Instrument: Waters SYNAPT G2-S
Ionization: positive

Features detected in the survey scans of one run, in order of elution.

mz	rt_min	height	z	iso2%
137.046	11.56	1.0e3	-	-
212.237	11.56	5.6e2	-	-
764.218	11.56	3.5e2	-	-
176.108	11.56	2.9e2	-	-
340.195	11.64	7.9e2	-	-
346.310	11.64	6.0e2	-	-
200.128	11.64	5.2e2	-	-
294.207	11.64	4.5e2	-	-
417.031	11.64	4.1e2	-	-
477.295	11.64	2.9e2	-	-
212.987	11.64	2.9e2	-	-
156.102	11.70	1.1e3	-	-
309.187	11.70	4.8e2	-	-
212.165	11.70	4.4e2	-	-
233.914	11.70	4.3e2	-	-
476.306	11.70	3.9e2	-	-
151.862	11.70	3.8e2	-	-
220.990	11.70	3.6e2	-	-
223.064	11.70	3.3e2	-	-
231.250	11.70	2.7e2	-	-
157.043	11.70	2.6e2	-	-
176.875	11.78	8.1e2	-	-
282.153	11.78	6.4e2	-	-
210.159	11.78	4.7e2	-	-
280.190	11.78	4.7e2	-	-
268.977	11.78	4.3e2	-	-
262.179	11.78	3.3e2	-	-
800.252	11.78	3.1e2	-	-
206.138	11.78	3.0e2	-	-
234.186	11.78	2.7e2	-	-
369.385	11.78	2.4e2	-	-
429.089	11.84	1.4e3	1	-
177.112	11.84	5.9e2	-	-
457.270	11.84	5.6e2	-	-
327.196	11.84	5.5e2	-	-
237.163	11.84	3.6e2	-	-
187.144	11.84	3.5e2	-	-
351.098	11.84	3.3e2	-	-
178.003	11.84	3.0e2	-	-
427.391	11.84	2.8e2	-	-
690.201	11.84	2.6e2	-	-
763.216	11.92	9.5e2	-	-
437.151	11.92	8.6e2	-	-
130.049	11.92	6.8e2	-	-
127.073	11.92	6.3e2	-	-
371.227	11.92	5.8e2	-	-
261.130	11.92	4.9e2	-	-
537.159	11.92	4.2e2	-	-
195.186	11.92	4.2e2	-	-
538.161	11.92	4.1e2	-	-
182.082	11.92	3.7e2	-	-
253.146	11.92	3.6e2	-	-
327.076	11.92	3.4e2	-	-
306.305	11.92	3.2e2	-	-
125.060	11.92	3.1e2	-	-
324.985	11.92	2.6e2	-	-
359.124	11.97	6.2e2	-	-
751.237	11.97	5.4e2	-	-
294.204	11.97	5.2e2	-	-
324.325	11.97	4.9e2	-	-
216.929	11.97	4.8e2	-	-
550.341	11.97	4.4e2	-	-
506.276	11.97	3.1e2	-	-
112.896	11.97	2.8e2	-	-
293.134	11.97	2.5e2	-	-
121.040	12.03	8.3e2	-	-
163.075	12.03	6.0e2	-	-
181.133	12.03	4.8e2	-	-
133.064	12.03	4.6e2	-	-
312.164	12.11	1.2e3	-	-
134.118	12.11	1.2e3	-	-
133.086	12.11	7.3e2	-	-
338.144	12.11	5.0e2	-	-
293.172	12.11	4.7e2	-	-
600.465	12.11	3.7e2	-	-
148.096	12.11	3.4e2	-	-
105.034	12.11	3.1e2	-	-
225.197	12.11	3.1e2	-	-
201.121	12.11	2.8e2	-	-
312.169	12.17	7.5e2	-	-
233.956	12.17	4.7e2	-	-
309.165	12.17	4.0e2	-	-
281.186	12.17	3.9e2	-	-
146.980	12.17	3.7e2	-	-
371.064	12.17	3.3e2	-	-
307.155	12.17	2.7e2	-	-
209.170	12.25	1.3e3	-	-
228.088	12.25	8.0e2	-	-
178.144	12.25	5.0e2	-	-
246.183	12.25	3.4e2	-	-
261.193	12.25	3.1e2	-	-
231.067	12.25	2.9e2	-	-
432.276	12.25	2.8e2	-	-
167.155	12.25	2.7e2	-	-
292.191	12.25	2.7e2	-	-
763.219	12.31	8.6e2	-	-
480.774	12.31	5.8e2	-	-
722.501	12.31	5.8e2	-	-
361.368	12.31	5.7e2	-	-
764.210	12.31	4.3e2	-	-
303.172	12.31	3.9e2	-	-
231.251	12.31	3.6e2	-	-
323.196	12.39	6.2e2	-	-
210.157	12.39	5.7e2	-	-
710.207	12.39	5.6e2	-	-
407.335	12.39	4.9e2	-	-
238.180	12.39	4.0e2	-	-
506.316	12.39	3.9e2	-	-
415.254	12.39	3.7e2	-	-
343.991	12.39	3.2e2	-	-
354.176	12.39	2.5e2	-	-
357.069	12.45	1.4e3	-	-
343.295	12.45	8.0e2	-	-
504.190	12.45	7.5e2	-	-
401.237	12.45	7.1e2	-	-
298.020	12.45	6.1e2	-	-
418.047	12.45	5.6e2	-	-
195.014	12.45	5.5e2	-	-
468.388	12.45	5.1e2	-	-
602.332	12.45	4.5e2	-	-
313.187	12.45	4.4e2	-	-
486.501	12.45	4.3e2	-	-
244.165	12.45	4.3e2	-	-
170.128	12.45	3.7e2	-	-
229.049	12.45	3.5e2	-	-
283.045	12.51	1.1e3	-	-
673.090	12.51	1.1e3	-	-
663.154	12.51	1.0e3	-	-
272.171	12.51	7.2e2	-	-
247.062	12.51	7.0e2	-	-
371.326	12.51	5.9e2	-	-
296.294	12.51	5.5e2	-	-
161.132	12.51	3.8e2	-	-
225.159	12.51	3.7e2	-	-
299.020	12.58	9.8e2	-	-
375.097	12.58	9.2e2	-	-
212.164	12.58	4.5e2	-	-
601.332	12.64	8.3e2	-	-
280.190	12.64	4.1e2	-	-
137.046	12.64	3.2e2	-	-
277.191	12.64	3.0e2	-	-
384.060	12.64	2.9e2	-	-
249.196	12.64	2.4e2	-	-
182.988	12.72	5.2e2	-	-
298.185	12.72	4.5e2	-	-
233.915	12.72	3.7e2	-	-
236.150	12.72	3.2e2	-	-
175.132	12.72	2.7e2	-	-
112.113	12.78	7.0e2	-	-
401.233	12.78	4.6e2	-	-
431.238	12.78	3.9e2	-	-
187.144	12.78	3.6e2	-	-
248.163	12.78	3.0e2	-	-
196.132	12.78	2.5e2	-	-
250.093	12.86	1.1e3	-	-
146.981	12.86	5.6e2	-	-
170.137	12.86	5.1e2	-	-
221.082	12.86	4.9e2	-	-
239.146	12.86	4.0e2	-	-
206.151	12.86	3.2e2	-	-
281.187	12.86	3.2e2	-	-
367.014	12.86	2.6e2	-	-
206.054	12.92	1.4e3	-	-
399.142	12.92	5.8e2	-	-
556.438	12.92	5.1e2	-	-
749.280	12.92	4.7e2	-	-
192.122	12.92	3.9e2	-	-
163.988	12.92	3.5e2	-	-
210.086	12.98	7.4e2	-	-
348.325	12.98	5.6e2	-	-
614.174	12.98	5.4e2	-	-
237.159	12.98	4.1e2	-	-
242.284	12.98	3.4e2	-	-
297.047	12.98	2.7e2	-	-
251.043	13.06	5.3e2	-	-
285.001	13.06	4.8e2	-	-
477.298	13.06	3.4e2	-	-
346.312	13.06	3.4e2	-	-
210.112	13.06	3.0e2	-	-
252.171	13.11	7.7e2	-	-
176.875	13.11	5.3e2	-	-
324.324	13.11	4.6e2	-	-
253.144	13.11	3.3e2	-	-
309.189	13.11	2.7e2	-	-
763.214	13.19	8.2e2	1	-
158.951	13.19	7.7e2	-	-
233.955	13.19	7.1e2	-	-
206.038	13.19	6.9e2	-	-
224.165	13.19	4.4e2	-	-
204.113	13.19	4.0e2	-	-
268.977	13.19	3.6e2	-	-
122.082	13.19	3.5e2	-	-
600.469	13.19	3.4e2	-	-
446.134	13.19	3.3e2	-	-
144.982	13.25	7.0e2	-	-
273.168	13.25	4.9e2	-	-
751.217	13.25	3.3e2	-	-
462.290	13.25	3.3e2	-	-
151.097	13.25	3.0e2	-	-
223.063	13.25	3.0e2	-	-
